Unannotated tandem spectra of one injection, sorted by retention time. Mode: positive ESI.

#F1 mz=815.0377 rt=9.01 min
87.0436 (I=19), 117.0919 (I=3), 145.0844 (I=2), 175.1328 (I=4), 200.1160 (I=3), 203.1271 (I=3), 229.1441 (I=3), 233.1759 (I=2), 313.2003 (I=2), 337.1068 (I=4),
365.1365 (I=3), 505.3379 (I=2), 525.8631 (I=2), 612.4053 (I=2), 632.6349 (I=2), 643.5254 (I=3), 679.4574 (I=2), 763.5216 (I=2), 764.5138 (I=2), 791.5370 (I=5),
792.0329 (I=5), 792.5286 (I=5), 811.0676 (I=2), 811.6270 (I=2), 812.0640 (I=24), 812.5578 (I=26), 813.0570 (I=14), 815.0395 (I=100)

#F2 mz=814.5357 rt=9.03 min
81.0323 (I=2), 87.0439 (I=17), 99.0792 (I=3), 117.0812 (I=1), 175.1309 (I=2), 200.1229 (I=5), 203.1319 (I=4), 229.1448 (I=3), 233.1729 (I=2), 258.1603 (I=3),
316.2101 (I=2), 533.3200 (I=1), 591.3801 (I=2), 643.5367 (I=2), 650.6375 (I=2), 661.4542 (I=2), 737.5191 (I=2), 762.5043 (I=2), 763.5099 (I=2), 791.5300 (I=9),
792.0382 (I=8), 792.5345 (I=4), 811.5730 (I=2), 811.6381 (I=2), 812.0582 (I=30), 812.4495 (I=2), 812.5595 (I=29), 814.5356 (I=100)

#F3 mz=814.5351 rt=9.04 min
81.0279 (I=2), 87.0437 (I=20), 88.0478 (I=2), 115.0764 (I=3), 117.0905 (I=2), 145.0880 (I=2), 175.1322 (I=2), 200.1212 (I=3), 203.1307 (I=3), 204.1328 (I=2),
229.1440 (I=2), 233.1801 (I=2), 284.2902 (I=2), 337.1075 (I=4), 417.2409 (I=2), 487.3517 (I=2), 650.6467 (I=2), 683.4462 (I=2), 763.0188 (I=2), 768.5391 (I=2),
791.5406 (I=7), 792.0301 (I=8), 792.5380 (I=3), 793.0503 (I=2), 811.6086 (I=3), 812.0528 (I=33), 812.5660 (I=25), 814.5373 (I=100)

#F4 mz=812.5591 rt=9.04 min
87.0437 (I=52), 88.0381 (I=6), 101.0732 (I=6), 101.0959 (I=6), 117.0906 (I=10), 200.1236 (I=13), 203.1257 (I=13), 234.1796 (I=6), 287.1867 (I=8), 316.1994 (I=6),
341.1881 (I=6), 341.9956 (I=6), 417.2449 (I=6), 487.3307 (I=7), 515.3204 (I=7), 533.3376 (I=7), 632.6395 (I=10), 650.6501 (I=7), 651.6512 (I=9), 763.0197 (I=7),
768.5336 (I=11), 791.5364 (I=30), 792.0356 (I=26), 792.5247 (I=8), 809.5793 (I=27), 810.0813 (I=21), 810.5870 (I=11), 812.5610 (I=100)

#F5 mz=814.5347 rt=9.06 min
81.0319 (I=2), 87.0434 (I=11), 99.0795 (I=1), 115.0745 (I=1), 117.0908 (I=2), 157.1203 (I=2), 175.1317 (I=2), 200.1230 (I=2), 203.0920 (I=1), 203.1254 (I=2),
233.1767 (I=1), 258.1613 (I=3), 261.1693 (I=1), 284.2960 (I=1), 337.1058 (I=2), 533.3314 (I=2), 650.6448 (I=2), 763.0127 (I=2), 791.5323 (I=5), 792.0318 (I=3),
792.5404 (I=1), 810.5858 (I=2), 811.0870 (I=1), 811.6104 (I=2), 812.0561 (I=33), 812.5594 (I=31), 812.6847 (I=1), 814.5360 (I=100)

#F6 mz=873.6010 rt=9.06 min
117.0903 (I=3), 175.1348 (I=4), 273.1866 (I=3), 446.1970 (I=2), 447.2941 (I=3), 459.2180 (I=7), 460.2204 (I=3), 461.2334 (I=3), 505.3416 (I=2), 519.2376 (I=3),
520.2439 (I=3), 533.2559 (I=33), 534.2603 (I=13), 535.2706 (I=3), 563.3796 (I=3), 565.2791 (I=2), 592.2695 (I=16), 593.2744 (I=51), 594.2797 (I=18), 595.2768 (I=2),
621.4177 (I=5), 870.1159 (I=2), 870.5763 (I=7), 870.6375 (I=6), 871.1287 (I=16), 871.4280 (I=2), 871.5750 (I=63), 873.6018 (I=100)

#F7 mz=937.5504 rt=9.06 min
83.0807 (I=3), 137.1016 (I=5), 155.0883 (I=4), 166.0973 (I=4), 233.0485 (I=4), 251.1293 (I=4), 297.2770 (I=4), 337.0925 (I=11), 338.1154 (I=5), 418.2044 (I=3),
472.9926 (I=4), 549.2313 (I=4), 779.5171 (I=4), 807.4161 (I=11), 808.4213 (I=6), 842.5139 (I=6), 863.4720 (I=4), 880.2430 (I=4), 881.4927 (I=10), 882.4928 (I=7),
886.2509 (I=4), 886.4675 (I=5), 890.5803 (I=4), 930.3748 (I=4), 933.7357 (I=7), 934.6561 (I=4), 935.5318 (I=25), 937.5497 (I=100)

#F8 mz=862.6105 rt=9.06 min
99.0810 (I=16), 101.0980 (I=18), 115.0740 (I=23), 117.0896 (I=100), 175.1302 (I=70), 176.1333 (I=12), 186.1232 (I=23), 215.1420 (I=18), 233.1762 (I=42), 244.1644 (I=32),
264.1824 (I=10), 273.1903 (I=11), 302.2074 (I=29), 313.1899 (I=12), 331.2281 (I=19), 340.2306 (I=10), 360.2570 (I=12), 447.2924 (I=13), 503.3253 (I=10), 505.3438 (I=22),
621.4229 (I=26), 679.4531 (I=17), 680.4835 (I=10), 737.5045 (I=19), 795.5489 (I=12), 853.5723 (I=17), 859.5857 (I=10), 860.5986 (I=12)

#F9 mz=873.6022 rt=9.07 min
99.0787 (I=2), 117.0904 (I=3), 175.1313 (I=2), 186.1186 (I=2), 331.2311 (I=2), 389.2599 (I=2), 459.2194 (I=5), 460.2253 (I=4), 461.2317 (I=3), 533.2553 (I=22),
534.2567 (I=8), 535.2610 (I=2), 592.2690 (I=11), 593.2756 (I=30), 594.2780 (I=15), 595.2695 (I=2), 621.4117 (I=2), 737.5037 (I=2), 870.5693 (I=5), 871.1236 (I=19),
871.4406 (I=2), 871.5747 (I=61), 873.6034 (I=100)

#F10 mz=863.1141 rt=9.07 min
81.0304 (I=24), 99.0793 (I=23), 101.0945 (I=22), 115.0749 (I=37), 117.0901 (I=100), 157.1034 (I=16), 175.1320 (I=81), 186.1219 (I=24), 215.1445 (I=41), 233.1752 (I=34),
244.1644 (I=58), 273.1848 (I=54), 291.2156 (I=18), 302.2057 (I=33), 313.1966 (I=16), 331.2268 (I=33), 349.2556 (I=21), 389.2550 (I=35), 447.2941 (I=25), 505.3372 (I=28),
534.3715 (I=17), 621.4152 (I=37), 679.4545 (I=18), 737.5059 (I=31), 738.5052 (I=16), 795.5416 (I=22), 796.5595 (I=19), 853.5923 (I=24)

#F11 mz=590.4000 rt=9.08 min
186.1219 (I=4), 310.3104 (I=4), 587.5504 (I=100), 588.3956 (I=3), 588.5529 (I=48), 590.4010 (I=29)

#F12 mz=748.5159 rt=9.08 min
81.0285 (I=6), 87.0458 (I=5), 108.0840 (I=6), 115.0711 (I=5), 117.0881 (I=13), 157.1213 (I=15), 175.1325 (I=14), 197.1185 (I=7), 203.1334 (I=5), 215.1482 (I=8),
224.1682 (I=7), 233.1771 (I=6), 234.1799 (I=5), 264.1834 (I=8), 273.1948 (I=5), 291.2126 (I=8), 447.2876 (I=5), 489.2878 (I=5), 744.8400 (I=9), 745.1753 (I=15),
745.5189 (I=10), 745.5686 (I=12), 745.8607 (I=7), 746.0369 (I=23), 746.1946 (I=7), 746.5272 (I=17), 746.5837 (I=6), 748.5134 (I=100)

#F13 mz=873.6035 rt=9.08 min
117.0891 (I=3), 175.1295 (I=2), 215.1451 (I=1), 233.1745 (I=2), 244.1658 (I=1), 302.2094 (I=2), 331.2244 (I=2), 389.2570 (I=2), 447.2957 (I=3), 459.2198 (I=3),
461.2297 (I=1), 505.3344 (I=1), 533.2558 (I=12), 534.2580 (I=5), 535.2581 (I=2), 563.3804 (I=3), 592.2696 (I=6), 593.2758 (I=19), 594.2799 (I=7), 595.2816 (I=2),
679.4622 (I=2), 737.4974 (I=2), 870.1096 (I=2), 870.5638 (I=3), 870.6140 (I=2), 871.1287 (I=18), 871.5755 (I=41), 873.6040 (I=100)

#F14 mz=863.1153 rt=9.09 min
81.0294 (I=19), 87.0438 (I=16), 99.0799 (I=24), 115.0749 (I=27), 117.0903 (I=100), 157.1210 (I=24), 175.1328 (I=50), 186.1223 (I=40), 215.1459 (I=26), 233.1733 (I=36),
244.1648 (I=67), 273.1857 (I=45), 291.2187 (I=15), 302.2088 (I=41), 302.7108 (I=16), 331.2375 (I=15), 360.2567 (I=22), 389.2505 (I=19), 447.2899 (I=37), 505.3341 (I=26),
563.3797 (I=35), 619.4050 (I=16), 621.4213 (I=25), 679.4664 (I=25), 737.5026 (I=19), 795.5400 (I=15), 853.5820 (I=15), 854.6011 (I=13)

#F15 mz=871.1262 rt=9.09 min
81.0331 (I=5), 99.0762 (I=6), 117.0894 (I=19), 175.1335 (I=7), 389.2509 (I=7), 459.2191 (I=12), 460.2232 (I=9), 461.2343 (I=10), 505.2203 (I=5), 505.3392 (I=9),
519.2460 (I=7), 533.2548 (I=62), 534.2595 (I=27), 563.3763 (I=12), 592.2735 (I=39), 593.2759 (I=100), 594.2773 (I=28), 595.2894 (I=8), 621.4204 (I=10), 679.4602 (I=15),
680.4711 (I=5), 737.5066 (I=13), 738.5032 (I=7), 795.5513 (I=8), 863.1202 (I=6), 868.6354 (I=7), 869.1447 (I=5), 871.1233 (I=60)

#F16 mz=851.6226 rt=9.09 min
87.0457 (I=8), 88.0493 (I=13), 99.0804 (I=23), 101.0921 (I=22), 108.0861 (I=34), 115.0769 (I=31), 117.0897 (I=100), 157.1238 (I=23), 173.1147 (I=8), 175.1311 (I=53),
176.1338 (I=10), 204.1541 (I=24), 215.1648 (I=13), 233.1748 (I=59), 262.1984 (I=28), 291.2150 (I=18), 291.7259 (I=8), 292.2208 (I=16), 320.2426 (I=18), 337.1065 (I=10),
349.2562 (I=27), 349.7652 (I=14), 658.4942 (I=8), 808.0034 (I=14), 815.0446 (I=9), 833.5878 (I=8), 849.0947 (I=8), 850.0884 (I=13)

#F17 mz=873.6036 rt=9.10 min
117.0915 (I=3), 175.1321 (I=2), 273.1884 (I=1), 389.2532 (I=2), 447.2947 (I=2), 459.2182 (I=1), 460.2258 (I=2), 461.2328 (I=2), 505.2265 (I=1), 505.3365 (I=2),
519.2370 (I=1), 533.2554 (I=8), 534.2599 (I=3), 563.3779 (I=2), 592.2678 (I=6), 593.2742 (I=13), 594.2769 (I=4), 595.2886 (I=1), 621.4153 (I=2), 679.4634 (I=2),
680.4690 (I=1), 737.5043 (I=2), 795.5410 (I=2), 870.1118 (I=1), 870.5696 (I=2), 871.1255 (I=17), 871.5769 (I=25), 873.6049 (I=100)

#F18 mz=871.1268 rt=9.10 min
99.0818 (I=9), 117.0903 (I=25), 175.1323 (I=18), 233.1761 (I=7), 273.1866 (I=7), 389.2517 (I=12), 447.2945 (I=15), 459.2220 (I=16), 460.2265 (I=12), 461.2295 (I=12),
505.2267 (I=12), 505.3381 (I=18), 533.2547 (I=56), 534.2570 (I=24), 563.3768 (I=13), 564.3805 (I=7), 592.2678 (I=38), 593.2749 (I=95), 594.2810 (I=36), 595.2843 (I=10),
621.4200 (I=17), 679.4603 (I=20), 680.4669 (I=8), 737.5092 (I=22), 795.5425 (I=16), 853.5836 (I=8), 869.1512 (I=9), 871.1249 (I=100)

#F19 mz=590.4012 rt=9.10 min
81.0306 (I=4), 117.0914 (I=6), 175.1298 (I=3), 185.1189 (I=3), 186.1225 (I=6), 215.1387 (I=2), 247.8304 (I=3), 267.1760 (I=3), 302.2124 (I=3), 310.3113 (I=5),
327.3379 (I=2), 380.2439 (I=4), 380.7480 (I=3), 389.2619 (I=4), 409.2647 (I=2), 429.2917 (I=2), 445.2780 (I=3), 447.2903 (I=4), 467.3091 (I=5), 554.8990 (I=2),
587.5494 (I=69), 588.5526 (I=30), 590.4019 (I=100)

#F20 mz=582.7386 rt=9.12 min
87.0453 (I=27), 99.0791 (I=48), 101.0950 (I=30), 115.0738 (I=45), 117.0896 (I=69), 157.1219 (I=44), 175.1329 (I=78), 186.1249 (I=57), 215.1449 (I=24), 228.8134 (I=26),
244.1673 (I=65), 247.8283 (I=100), 248.1638 (I=43), 267.1785 (I=28), 273.1863 (I=43), 351.2247 (I=23), 380.2506 (I=72), 389.2510 (I=50), 429.2819 (I=38), 438.2869 (I=76),
447.2930 (I=55), 467.8108 (I=36), 496.3276 (I=48), 505.3392 (I=74), 545.3624 (I=26), 554.3682 (I=28), 563.3693 (I=40), 580.4349 (I=25)

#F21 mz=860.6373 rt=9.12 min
81.0307 (I=20), 99.0796 (I=35), 101.0957 (I=35), 115.0747 (I=37), 117.0910 (I=100), 157.1228 (I=25), 175.1322 (I=64), 186.1236 (I=36), 215.1448 (I=66), 233.1739 (I=58),
244.1659 (I=59), 273.1879 (I=46), 302.2084 (I=51), 302.7079 (I=19), 331.2216 (I=25), 360.2509 (I=19), 389.2500 (I=34), 447.2909 (I=34), 505.3375 (I=30), 563.3805 (I=31),
621.4217 (I=37), 679.4571 (I=36), 680.4594 (I=19), 737.5005 (I=42), 795.5456 (I=39), 853.5883 (I=17), 858.5806 (I=18), 859.0817 (I=17)

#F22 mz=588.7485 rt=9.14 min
99.0779 (I=51), 117.0899 (I=70), 157.1011 (I=26), 177.1204 (I=28), 186.1223 (I=42), 215.1424 (I=31), 228.8185 (I=32), 233.1764 (I=43), 244.1676 (I=45), 247.8300 (I=81),
248.1637 (I=51), 267.1783 (I=46), 271.1562 (I=25), 273.1656 (I=31), 286.8615 (I=37), 305.8709 (I=34), 313.1911 (I=26), 371.2406 (I=42), 389.2545 (I=65), 409.2700 (I=34),
429.2842 (I=26), 438.2970 (I=37), 438.7934 (I=28), 447.2909 (I=100), 467.3134 (I=29), 503.3220 (I=32), 505.3335 (I=80), 563.3766 (I=51)

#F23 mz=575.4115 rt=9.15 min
87.0430 (I=28), 99.0798 (I=32), 108.0853 (I=80), 115.0770 (I=31), 117.0912 (I=100), 137.1047 (I=48), 157.1055 (I=24), 157.1223 (I=46), 166.1293 (I=42), 175.1320 (I=64),
177.1218 (I=18), 186.1201 (I=19), 195.1456 (I=17), 195.8040 (I=17), 214.1333 (I=14), 215.1472 (I=38), 233.1737 (I=55), 253.8497 (I=14), 264.1833 (I=17), 267.2750 (I=16),
337.1051 (I=25), 365.1423 (I=14), 389.2543 (I=36), 447.2964 (I=32), 505.3302 (I=27), 563.3663 (I=20), 573.3513 (I=20), 575.4133 (I=27)

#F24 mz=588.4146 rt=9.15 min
81.0319 (I=40), 99.0813 (I=26), 117.0912 (I=100), 157.1207 (I=30), 175.1328 (I=35), 186.1239 (I=71), 215.1485 (I=53), 228.8236 (I=22), 247.8303 (I=63), 267.1786 (I=46),
273.1947 (I=21), 302.2103 (I=42), 313.1975 (I=22), 331.2093 (I=21), 351.2276 (I=28), 371.2425 (I=24), 380.2505 (I=22), 389.2555 (I=52), 408.2571 (I=26), 447.2897 (I=77),
467.3127 (I=64), 505.3359 (I=44), 506.3391 (I=22), 545.3630 (I=24), 563.3740 (I=51)

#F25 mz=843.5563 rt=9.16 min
81.0305 (I=3), 87.0442 (I=19), 117.0927 (I=3), 157.1196 (I=2), 175.1346 (I=3), 200.1221 (I=4), 203.1283 (I=7), 215.1500 (I=2), 229.1395 (I=6), 331.2220 (I=2),
337.1006 (I=6), 341.1973 (I=3), 756.9906 (I=2), 791.5115 (I=3), 795.5286 (I=2), 820.5586 (I=12), 821.0627 (I=3), 821.5630 (I=6), 822.0676 (I=5), 839.5575 (I=3),
839.5999 (I=3), 839.9246 (I=3), 840.8970 (I=3), 841.0785 (I=30), 841.2283 (I=2), 841.5845 (I=43), 841.9152 (I=7), 843.5578 (I=100)

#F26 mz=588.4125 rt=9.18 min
81.0306 (I=33), 99.0770 (I=29), 117.0903 (I=69), 157.1230 (I=35), 186.1231 (I=78), 215.1426 (I=34), 244.1662 (I=75), 247.8319 (I=68), 248.1644 (I=44), 267.1759 (I=65),
273.1841 (I=57), 306.2043 (I=57), 331.2103 (I=74), 371.2393 (I=61), 389.2519 (I=100), 390.2515 (I=35), 409.2626 (I=43), 447.2929 (I=82), 467.3088 (I=54), 505.3307 (I=68),
563.3770 (I=44), 585.4490 (I=36)

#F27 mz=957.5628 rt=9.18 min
337.1014 (I=4), 871.6297 (I=3), 873.0943 (I=5), 873.4049 (I=4), 873.6040 (I=100), 874.1041 (I=92), 874.6084 (I=56), 875.1095 (I=31), 875.5977 (I=5)

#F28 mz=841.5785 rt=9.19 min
81.0303 (I=6), 87.0435 (I=82), 99.0833 (I=6), 101.0980 (I=8), 117.0897 (I=22), 157.1198 (I=7), 203.1292 (I=21), 258.1624 (I=7), 337.1035 (I=13), 338.1092 (I=6),
417.2418 (I=6), 525.8480 (I=5), 619.4203 (I=5), 707.4608 (I=7), 756.5161 (I=5), 756.9955 (I=8), 757.5014 (I=8), 791.5334 (I=9), 820.5479 (I=30), 821.0566 (I=26),
821.5590 (I=22), 838.6011 (I=24), 839.0997 (I=23), 839.5464 (I=8), 839.5952 (I=15), 839.8847 (I=6), 839.9174 (I=6), 841.5788 (I=100)

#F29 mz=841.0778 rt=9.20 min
87.0434 (I=43), 117.0946 (I=5), 203.1251 (I=5), 233.1758 (I=4), 234.1801 (I=5), 287.1893 (I=7), 316.2058 (I=4), 337.1057 (I=16), 341.1962 (I=4), 371.2402 (I=4),
591.3705 (I=4), 648.4011 (I=4), 757.5183 (I=4), 765.4936 (I=5), 791.5353 (I=9), 820.5544 (I=29), 821.0570 (I=20), 821.5502 (I=10), 837.5211 (I=4), 837.5785 (I=5),
837.9210 (I=4), 838.6030 (I=16), 839.0991 (I=11), 839.2424 (I=5), 841.0785 (I=100)

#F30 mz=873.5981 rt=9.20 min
117.0900 (I=2), 175.1309 (I=2), 244.1621 (I=1), 331.2205 (I=1), 389.2516 (I=1), 447.2953 (I=2), 459.2193 (I=2), 460.2261 (I=2), 461.2268 (I=2), 505.3347 (I=2),
519.2408 (I=1), 533.2549 (I=6), 534.2563 (I=3), 563.3788 (I=3), 592.2673 (I=4), 593.2743 (I=11), 594.2792 (I=6), 621.4236 (I=3), 622.4172 (I=1), 679.4611 (I=3),
680.4650 (I=1), 737.4968 (I=2), 795.5419 (I=2), 853.5881 (I=1), 870.5598 (I=3), 871.1266 (I=12), 871.5731 (I=18), 873.6027 (I=100)

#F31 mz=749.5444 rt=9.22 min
87.0431 (I=25), 99.0798 (I=32), 101.0948 (I=31), 108.0853 (I=35), 117.0907 (I=100), 137.1129 (I=20), 157.1198 (I=44), 166.1347 (I=15), 175.1335 (I=65), 186.1197 (I=15),
204.1550 (I=31), 215.1516 (I=25), 224.1709 (I=16), 233.1766 (I=19), 234.8344 (I=20), 264.1819 (I=16), 273.1911 (I=23), 279.1980 (I=14), 291.2251 (I=19), 365.1355 (I=15),
447.3123 (I=14), 505.3350 (I=18), 563.3737 (I=19), 621.4111 (I=15), 746.5269 (I=15), 746.8483 (I=14), 747.4896 (I=32), 747.5294 (I=23)

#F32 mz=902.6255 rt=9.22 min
87.0418 (I=5), 117.0911 (I=11), 181.0846 (I=5), 204.1515 (I=5), 231.1018 (I=5), 233.1706 (I=7), 244.1616 (I=5), 337.1032 (I=7), 389.2639 (I=5), 407.2627 (I=4),
505.2966 (I=6), 587.5518 (I=8), 588.5559 (I=5), 609.4766 (I=4), 621.4096 (I=9), 732.6584 (I=6), 733.6508 (I=7), 737.5003 (I=8), 851.5783 (I=5), 853.5954 (I=6),
873.5991 (I=7), 874.1157 (I=7), 899.2421 (I=4), 899.6688 (I=19), 900.1441 (I=20), 900.2729 (I=7), 900.6487 (I=23), 902.6265 (I=100)

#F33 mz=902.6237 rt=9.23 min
87.0451 (I=3), 101.0707 (I=5), 117.0901 (I=8), 157.1220 (I=4), 203.1350 (I=3), 233.1891 (I=3), 244.1688 (I=5), 273.1904 (I=5), 337.1030 (I=3), 338.1068 (I=3),
365.1362 (I=3), 438.8241 (I=3), 620.2413 (I=3), 621.4195 (I=5), 644.5414 (I=3), 732.6508 (I=5), 737.5001 (I=4), 795.5460 (I=5), 815.5334 (I=3), 853.5867 (I=3),
873.6049 (I=8), 899.1332 (I=3), 899.6615 (I=7), 899.9205 (I=3), 900.1426 (I=19), 900.5400 (I=5), 900.6454 (I=24), 902.6270 (I=100)

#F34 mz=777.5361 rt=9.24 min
77.0620 (I=8), 87.0418 (I=10), 117.0904 (I=14), 173.1284 (I=7), 175.1346 (I=19), 206.1382 (I=14), 227.2083 (I=8), 233.1836 (I=15), 235.1667 (I=11), 272.1881 (I=10),
287.1920 (I=12), 309.2643 (I=7), 315.1096 (I=8), 319.1656 (I=8), 343.8834 (I=8), 417.2379 (I=7), 698.5067 (I=8), 699.4703 (I=8), 712.5006 (I=8), 757.5255 (I=9),
759.5317 (I=8), 770.9670 (I=8), 773.5816 (I=10), 774.5829 (I=12), 775.0492 (I=15), 775.2004 (I=8), 775.5646 (I=28), 777.5356 (I=100)

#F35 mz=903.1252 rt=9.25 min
87.0467 (I=2), 117.0912 (I=6), 175.1366 (I=2), 215.1388 (I=2), 233.1733 (I=3), 273.1871 (I=4), 291.2086 (I=3), 331.2033 (I=4), 389.2495 (I=2), 447.2860 (I=2),
505.3377 (I=2), 587.5447 (I=3), 679.4600 (I=3), 734.5300 (I=2), 737.5029 (I=3), 816.5677 (I=2), 853.5712 (I=2), 899.6146 (I=3), 899.6772 (I=7), 899.9377 (I=2),
900.1476 (I=20), 900.5209 (I=3), 900.5717 (I=3), 900.6467 (I=20), 900.7682 (I=2), 901.1494 (I=14), 901.6151 (I=16), 903.1271 (I=100)

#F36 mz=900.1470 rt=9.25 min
87.0454 (I=17), 117.0924 (I=41), 157.1298 (I=12), 186.1223 (I=13), 233.1733 (I=13), 244.1673 (I=12), 302.7054 (I=12), 365.1382 (I=12), 389.2502 (I=23), 447.2933 (I=21),
505.3466 (I=14), 563.3871 (I=16), 588.5580 (I=21), 621.4180 (I=12), 622.4567 (I=11), 732.6428 (I=14), 734.4855 (I=15), 734.5375 (I=12), 737.5020 (I=14), 814.9983 (I=11),
815.0383 (I=14), 841.9034 (I=14), 854.5729 (I=12), 873.6077 (I=11), 896.6913 (I=21), 897.6812 (I=25), 898.1611 (I=13), 900.1450 (I=100)

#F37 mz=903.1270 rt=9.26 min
99.0801 (I=2), 115.0763 (I=1), 117.0915 (I=5), 159.1355 (I=2), 175.1271 (I=3), 186.1245 (I=1), 215.1485 (I=2), 233.1768 (I=2), 273.1878 (I=2), 389.2541 (I=2),
487.3221 (I=2), 505.3325 (I=3), 563.3760 (I=2), 621.4220 (I=2), 622.4278 (I=2), 679.4592 (I=3), 737.5104 (I=2), 738.5384 (I=1), 795.5421 (I=2), 854.6096 (I=2),
899.6596 (I=3), 900.1445 (I=17), 900.5356 (I=1), 900.6439 (I=23), 901.0750 (I=2), 901.1500 (I=10), 901.6234 (I=13), 903.1279 (I=100)

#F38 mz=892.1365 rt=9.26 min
81.0309 (I=25), 87.0433 (I=19), 99.0817 (I=24), 101.0954 (I=47), 115.0763 (I=25), 117.0909 (I=100), 157.1214 (I=32), 175.1334 (I=82), 186.1209 (I=30), 215.1485 (I=34),
233.1748 (I=40), 244.1668 (I=54), 273.1864 (I=59), 291.2240 (I=37), 302.2104 (I=25), 331.2192 (I=23), 389.2564 (I=31), 447.2912 (I=38), 505.3303 (I=29), 563.3727 (I=25),
564.3782 (I=19), 621.4233 (I=35), 679.4656 (I=39), 737.4992 (I=51), 738.5123 (I=23), 795.5471 (I=32), 853.5913 (I=36), 889.6584 (I=32)

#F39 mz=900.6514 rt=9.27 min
117.0888 (I=36), 157.1234 (I=11), 175.1333 (I=17), 186.1209 (I=19), 291.2169 (I=9), 313.1995 (I=9), 331.2114 (I=9), 389.2508 (I=12), 390.2508 (I=9), 447.2902 (I=16),
505.3281 (I=14), 563.3777 (I=12), 621.4125 (I=21), 679.4660 (I=18), 680.4689 (I=13), 734.5389 (I=14), 737.5022 (I=14), 795.5471 (I=22), 796.5339 (I=12), 814.5436 (I=10),
815.0416 (I=13), 853.5927 (I=8), 897.5471 (I=8), 897.6584 (I=21), 898.1855 (I=14), 898.6645 (I=13), 898.9368 (I=11), 900.6467 (I=100)

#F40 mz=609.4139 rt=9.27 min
81.0319 (I=9), 89.0667 (I=4), 99.0789 (I=4), 115.0749 (I=6), 117.0893 (I=19), 139.0687 (I=3), 157.1221 (I=3), 186.1228 (I=4), 214.1398 (I=4), 215.1468 (I=5),
216.1519 (I=7), 247.1588 (I=3), 267.1743 (I=3), 273.1863 (I=6), 291.2239 (I=4), 305.8771 (I=3), 447.2942 (I=3), 505.3301 (I=7), 506.3365 (I=3), 552.9366 (I=3),
554.8813 (I=3), 568.9528 (I=3), 582.8823 (I=3), 604.2981 (I=3), 606.3786 (I=3), 607.4063 (I=4), 607.5178 (I=3), 609.4145 (I=100)

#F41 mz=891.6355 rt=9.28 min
81.0295 (I=21), 99.0793 (I=36), 101.0954 (I=26), 115.0751 (I=25), 117.0905 (I=100), 157.1225 (I=17), 159.1367 (I=25), 175.1333 (I=82), 186.1238 (I=14), 215.1466 (I=38),
233.1745 (I=41), 244.1658 (I=60), 273.1868 (I=41), 291.2192 (I=21), 302.2097 (I=37), 360.2482 (I=25), 389.2674 (I=24), 447.2911 (I=21), 505.3433 (I=27), 563.3790 (I=16),
621.4152 (I=27), 679.4548 (I=26), 680.4599 (I=15), 737.5035 (I=31), 795.5459 (I=18), 796.5376 (I=14), 853.5912 (I=18), 889.6602 (I=33)

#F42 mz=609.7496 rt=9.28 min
81.0302 (I=7), 99.0838 (I=5), 117.0902 (I=8), 157.1167 (I=5), 186.1198 (I=9), 215.1428 (I=5), 228.8120 (I=3), 244.1637 (I=6), 267.1752 (I=5), 273.1894 (I=5),
286.8501 (I=4), 293.7117 (I=4), 313.2020 (I=3), 331.2070 (I=3), 331.2375 (I=4), 380.2491 (I=3), 429.2891 (I=3), 438.7897 (I=4), 447.2978 (I=4), 496.3403 (I=4),
497.3424 (I=4), 505.3335 (I=5), 508.4586 (I=3), 549.2172 (I=3), 606.4401 (I=3), 607.7552 (I=5), 608.1041 (I=4), 609.7483 (I=100)

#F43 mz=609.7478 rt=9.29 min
81.0303 (I=4), 87.0448 (I=2), 99.0812 (I=3), 117.0914 (I=4), 157.1207 (I=4), 175.1346 (I=3), 186.1243 (I=8), 247.8306 (I=8), 248.1637 (I=2), 267.1624 (I=4),
302.2104 (I=2), 331.2162 (I=3), 371.2404 (I=3), 389.2479 (I=4), 390.2608 (I=2), 438.2884 (I=3), 438.7965 (I=3), 445.2790 (I=2), 447.2896 (I=3), 448.2957 (I=3),
467.3124 (I=3), 487.3379 (I=2), 505.3397 (I=3), 545.3610 (I=2), 563.3787 (I=3), 609.7490 (I=100)

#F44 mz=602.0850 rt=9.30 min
81.0316 (I=51), 87.0426 (I=33), 99.0805 (I=63), 108.0885 (I=21), 117.0909 (I=100), 157.1052 (I=53), 175.1329 (I=62), 186.1243 (I=52), 215.1470 (I=45), 228.8151 (I=31),
233.1699 (I=45), 244.1732 (I=37), 247.8277 (I=26), 248.1665 (I=43), 273.1921 (I=55), 319.1877 (I=47), 371.2350 (I=23), 389.2473 (I=28), 409.2610 (I=41), 429.2835 (I=23),
429.7880 (I=21), 438.7869 (I=43), 467.3115 (I=29), 496.3369 (I=26), 505.3300 (I=49), 563.3658 (I=32), 599.4090 (I=22), 600.5809 (I=51)

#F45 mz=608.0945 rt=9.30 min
81.0301 (I=43), 87.0433 (I=77), 117.0926 (I=87), 175.1317 (I=60), 186.1218 (I=89), 233.1690 (I=56), 244.1678 (I=68), 247.8346 (I=77), 248.1583 (I=73), 267.1713 (I=38),
273.1855 (I=38), 306.2032 (I=55), 314.2058 (I=35), 325.2191 (I=39), 331.2177 (I=38), 340.2533 (I=38), 380.2435 (I=53), 389.2536 (I=100), 447.2974 (I=57), 505.3328 (I=50),
563.3774 (I=61), 605.3958 (I=39), 605.4294 (I=36)

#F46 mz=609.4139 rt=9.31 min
81.0318 (I=2), 99.0789 (I=3), 117.0902 (I=4), 157.1204 (I=2), 175.1271 (I=1), 186.1225 (I=6), 215.1453 (I=2), 215.1636 (I=2), 233.1730 (I=2), 244.1693 (I=2),
247.8273 (I=4), 248.1623 (I=2), 267.1767 (I=5), 302.2062 (I=3), 305.8730 (I=4), 325.2296 (I=2), 331.2124 (I=2), 380.2476 (I=2), 389.2512 (I=2), 400.2661 (I=2),
409.2719 (I=2), 438.2819 (I=2), 439.2848 (I=2), 447.2919 (I=3), 467.3095 (I=2), 505.3328 (I=3), 563.3777 (I=4), 609.4136 (I=100)

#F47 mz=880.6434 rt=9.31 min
87.0439 (I=36), 99.0801 (I=22), 101.0958 (I=26), 108.0847 (I=34), 115.0752 (I=40), 117.0900 (I=100), 118.0961 (I=10), 137.1058 (I=11), 157.1214 (I=29), 159.1369 (I=22),
166.1270 (I=21), 175.1323 (I=64), 195.1483 (I=18), 204.1521 (I=43), 233.1740 (I=46), 234.1787 (I=14), 251.1818 (I=10), 262.1928 (I=40), 291.2145 (I=47), 291.7210 (I=11),
320.2385 (I=21), 337.1082 (I=11), 349.2594 (I=14), 465.3352 (I=9), 483.3554 (I=9), 877.6503 (I=12), 877.6802 (I=11), 878.1202 (I=15)

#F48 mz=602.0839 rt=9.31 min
81.0301 (I=57), 99.0795 (I=56), 115.0739 (I=44), 117.0909 (I=89), 175.1320 (I=37), 215.1435 (I=74), 233.1716 (I=30), 244.1673 (I=64), 247.8327 (I=96), 248.1619 (I=35),
293.2975 (I=39), 305.8762 (I=28), 313.1962 (I=46), 331.2151 (I=31), 380.2460 (I=37), 380.7517 (I=35), 387.2325 (I=25), 389.2506 (I=64), 429.2737 (I=27), 438.2942 (I=37),
447.2954 (I=39), 467.3055 (I=32), 467.8080 (I=28), 505.3329 (I=92), 516.3376 (I=27), 563.3744 (I=39), 599.7291 (I=32), 600.5813 (I=100)

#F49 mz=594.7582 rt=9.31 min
81.0309 (I=54), 87.0416 (I=43), 99.0785 (I=64), 101.0946 (I=34), 108.0853 (I=100), 115.0755 (I=53), 117.0906 (I=100), 118.0951 (I=24), 157.1252 (I=26), 166.1269 (I=64),
175.1343 (I=88), 186.1242 (I=37), 196.1411 (I=25), 215.1495 (I=49), 233.1717 (I=82), 234.1792 (I=24), 255.1593 (I=21), 262.1927 (I=25), 264.2649 (I=42), 291.2197 (I=42),
309.3257 (I=22), 310.3122 (I=80), 389.2427 (I=22), 398.2791 (I=27), 447.2957 (I=77), 448.2923 (I=24), 505.3281 (I=24), 576.5696 (I=41)

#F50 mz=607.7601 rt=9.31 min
81.0303 (I=92), 87.0430 (I=46), 99.0784 (I=27), 115.0748 (I=36), 117.0920 (I=48), 175.1320 (I=42), 186.1226 (I=42), 206.1371 (I=33), 215.1465 (I=41), 233.1786 (I=35),
244.1669 (I=47), 247.8314 (I=29), 248.1644 (I=43), 267.1773 (I=97), 286.8611 (I=38), 302.2021 (I=30), 305.8735 (I=28), 313.1969 (I=47), 363.9234 (I=31), 389.2534 (I=49),
438.2931 (I=35), 447.2898 (I=100), 467.2984 (I=29), 496.3208 (I=46), 505.3329 (I=56), 563.3745 (I=49), 602.4149 (I=36), 604.4085 (I=62)

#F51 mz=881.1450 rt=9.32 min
87.0447 (I=24), 99.0802 (I=34), 101.0951 (I=19), 108.0860 (I=23), 115.0749 (I=35), 117.0907 (I=90), 118.0937 (I=14), 137.1062 (I=20), 157.1219 (I=32), 159.1378 (I=13),
166.1297 (I=19), 175.1320 (I=100), 176.1357 (I=10), 195.1458 (I=11), 204.1532 (I=39), 233.1748 (I=73), 234.1755 (I=11), 262.1950 (I=49), 291.2162 (I=51), 291.7218 (I=11),
320.7406 (I=12), 349.2583 (I=19), 378.2795 (I=9), 407.3044 (I=15), 425.3043 (I=10), 657.4879 (I=9), 877.6624 (I=11), 878.6116 (I=13)

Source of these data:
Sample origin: Homo sapiens
MS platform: maXis
Preparation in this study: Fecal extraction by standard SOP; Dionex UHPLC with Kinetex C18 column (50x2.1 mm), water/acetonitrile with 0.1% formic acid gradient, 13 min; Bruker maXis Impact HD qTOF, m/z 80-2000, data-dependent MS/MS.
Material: feces
Dataset: Danone fermentation study
Tags: fecal, fermentation, fermented foods
MassIVE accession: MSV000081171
